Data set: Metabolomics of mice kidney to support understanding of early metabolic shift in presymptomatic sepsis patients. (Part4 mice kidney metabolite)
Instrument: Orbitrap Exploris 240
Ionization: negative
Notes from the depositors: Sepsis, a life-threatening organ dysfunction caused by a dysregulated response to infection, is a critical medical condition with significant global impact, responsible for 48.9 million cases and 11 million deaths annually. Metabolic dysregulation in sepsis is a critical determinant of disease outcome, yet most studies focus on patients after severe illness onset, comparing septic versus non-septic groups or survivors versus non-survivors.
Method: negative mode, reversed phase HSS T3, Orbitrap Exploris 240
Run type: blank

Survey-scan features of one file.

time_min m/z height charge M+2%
13.80 450.843 3.2e4 - -
13.80 678.796 3.2e4 - -
13.80 186.934 2.8e4 - -
13.80 208.977 2.6e4 - -
13.82 133.904 4.0e4 - -
13.82 544.818 4.0e4 - -
13.82 754.741 3.8e4 - -
13.82 128.871 3.4e4 - -
13.82 644.850 3.4e4 - -
13.82 172.894 3.1e4 - -
13.82 327.831 3.1e4 - -
13.82 493.819 2.9e4 - -
13.82 84.991 2.8e4 - -
13.83 550.799 4.1e4 - -
13.83 355.849 3.3e4 - -
13.83 327.906 3.1e4 - -
13.83 102.957 3.0e4 - -
13.84 178.961 3.7e4 - -
13.84 369.877 3.5e4 - -
13.84 778.711 3.5e4 - -
13.84 251.938 3.2e4 - -
13.84 209.919 3.0e4 - -
13.85 330.899 3.2e4 - -
13.85 340.203 3.2e4 - -
13.85 520.910 3.1e4 - -
13.85 294.880 3.1e4 - -
13.85 191.843 2.7e4 - -
13.85 141.936 2.5e4 - -
13.86 181.907 2.9e4 - -
13.86 525.772 2.7e4 - -
13.86 156.895 2.4e4 - -
13.87 191.932 4.7e4 - -
13.87 594.838 4.6e4 - -
13.87 101.981 3.5e4 - -
13.87 173.876 3.1e4 - -
13.87 250.884 2.5e4 - -
13.88 305.870 4.4e4 - -
13.88 403.849 3.0e4 - -
13.88 374.132 2.9e4 - -
13.88 308.864 2.8e4 - -
13.89 187.889 2.9e4 - -
13.89 248.922 2.6e4 - -
13.90 184.890 2.9e4 - -
13.91 147.942 3.0e4 - -
13.91 483.792 2.5e4 - -
13.91 236.920 2.5e4 - -
13.93 131.935 4.7e4 - -
13.93 518.831 4.3e4 - -
13.93 285.853 4.1e4 - -
13.93 673.742 3.5e4 - -
13.93 544.819 3.1e4 - -
13.93 517.779 2.8e4 - -
13.93 565.837 2.5e4 - -
13.94 489.826 3.7e4 - -
13.94 232.840 3.5e4 - -
13.94 99.962 3.5e4 - -
13.94 437.814 2.9e4 - -
13.94 276.896 2.7e4 - -
13.95 754.739 3.5e4 - -
13.95 464.803 3.2e4 - -
13.95 218.868 3.0e4 - -
13.95 188.888 3.0e4 - -
13.95 160.893 2.8e4 - -
13.95 498.850 2.4e4 - -
13.96 223.902 1.2e5 - -
13.96 216.870 3.7e4 - -
13.96 669.749 3.6e4 - -
13.96 324.835 3.3e4 - -
13.96 624.706 2.8e4 - -
13.96 320.834 2.6e4 - -
13.96 159.878 2.5e4 - -
13.97 342.825 3.1e4 - -
13.97 203.074 2.8e4 - -
13.98 738.767 3.8e4 - -
13.98 191.946 3.5e4 - -
13.98 270.971 3.3e4 - -
13.98 147.935 3.1e4 - -
13.98 450.842 2.5e4 - -
13.99 204.974 3.0e4 - -
14.00 263.866 4.6e4 - -
14.00 164.836 4.2e4 - -
14.00 308.863 3.4e4 - -
14.00 330.827 3.4e4 - -
14.00 403.849 2.8e4 - -
14.01 451.808 4.3e4 - -
14.01 672.780 4.0e4 - -
14.01 290.890 3.9e4 - -
14.01 349.903 3.7e4 - -
14.01 224.909 3.2e4 - -
14.01 339.807 3.1e4 - -
14.01 84.991 3.1e4 - -
14.01 187.098 3.0e4 - -
14.01 468.816 3.0e4 - -
14.02 328.891 3.8e4 - -
14.02 191.843 3.4e4 - -
14.02 251.915 3.3e4 - -
14.02 178.961 2.5e4 - -
14.04 201.859 1.4e5 - -
14.04 215.934 4.4e4 - -
14.04 418.846 3.6e4 - -
14.04 597.790 3.4e4 - -
14.04 197.808 3.3e4 - -
14.04 657.718 3.2e4 - -
14.04 641.776 3.1e4 - -
14.05 304.914 4.7e4 - -
14.05 146.884 3.8e4 - -
14.05 166.994 3.0e4 - -
14.05 101.981 2.9e4 - -
14.05 159.887 2.8e4 - -
14.05 343.893 2.7e4 - -
14.06 464.164 3.4e4 - -
14.06 261.881 3.3e4 - -
14.06 135.905 3.0e4 - -
14.06 233.890 2.9e4 - -
14.06 538.801 2.7e4 - -
14.07 186.934 2.9e4 - -
14.07 221.842 2.6e4 - -
14.07 388.890 2.6e4 - -
14.07 526.810 2.5e4 - -
14.08 162.934 4.3e4 - -
14.08 519.778 4.0e4 - -
14.08 176.949 3.9e4 - -
14.08 793.690 3.5e4 - -
14.08 231.871 3.5e4 - -
14.08 728.811 3.2e4 - -
14.08 141.936 3.1e4 - -
14.08 437.814 3.1e4 - -
14.08 218.952 2.6e4 - -
14.09 189.858 4.2e4 - -
14.09 297.925 3.1e4 - -
14.09 544.819 2.9e4 - -
14.10 159.947 4.0e4 - -
14.10 414.851 3.6e4 - -
14.10 624.754 3.4e4 - -
14.11 115.903 4.0e4 - -
14.11 294.880 3.6e4 - -
14.12 195.855 4.1e4 - -
14.12 191.946 3.9e4 - -
14.12 157.863 3.5e4 - -
14.12 553.876 3.5e4 - -
14.12 130.984 2.5e4 - -
14.14 292.883 3.4e4 - -
14.14 117.929 2.9e4 - -
14.15 202.929 4.8e4 - -
14.15 350.858 4.5e4 - -
14.15 136.872 3.4e4 - -
14.15 181.908 3.3e4 - -
14.15 102.957 2.8e4 - -
14.16 197.808 4.6e4 - -
14.16 482.811 3.4e4 - -
14.16 344.864 2.9e4 - -
14.16 173.876 2.9e4 - -
14.16 116.907 2.5e4 - -
14.17 271.874 4.7e4 - -
14.17 500.784 3.9e4 - -
14.17 333.865 2.9e4 - -
14.18 186.853 4.2e4 - -
14.18 274.960 3.7e4 - -
14.18 316.801 3.4e4 - -
14.18 417.849 3.3e4 - -
14.18 793.690 2.8e4 - -
14.18 673.705 2.8e4 - -
14.18 188.888 2.6e4 - -
14.19 426.829 3.9e4 - -
14.19 657.717 3.3e4 - -
14.19 535.807 2.6e4 - -
14.20 203.074 2.8e4 - -
14.20 189.940 2.5e4 - -
14.21 305.871 4.0e4 - -
14.21 588.820 3.8e4 - -
14.21 407.879 3.4e4 - -
14.21 446.832 3.0e4 - -
14.21 336.879 2.5e4 - -
14.22 149.004 3.7e4 - -
14.22 251.914 3.3e4 - -
14.22 204.974 3.1e4 - -
14.22 135.905 2.8e4 - -
14.22 178.961 2.7e4 - -
14.23 115.903 3.8e4 - -
14.24 187.889 3.5e4 - -
14.24 159.887 3.4e4 - -
14.24 678.796 3.2e4 - -
14.24 154.974 2.7e4 - -
14.24 116.921 2.7e4 - -
14.26 101.981 3.5e4 - -
14.26 146.884 3.4e4 - -
14.27 489.827 4.7e4 - -
14.27 280.898 4.0e4 - -
14.27 158.901 3.7e4 - -
14.27 544.819 3.4e4 - -
14.27 219.833 3.1e4 - -
14.27 256.921 2.5e4 - -
14.28 172.830 4.0e4 - -
14.28 166.994 3.8e4 - -
14.28 124.891 3.8e4 - -
14.28 325.907 3.7e4 - -
14.28 318.872 3.6e4 - -
14.28 524.775 3.6e4 - -
14.28 206.855 3.3e4 - -
14.28 130.940 3.2e4 - -
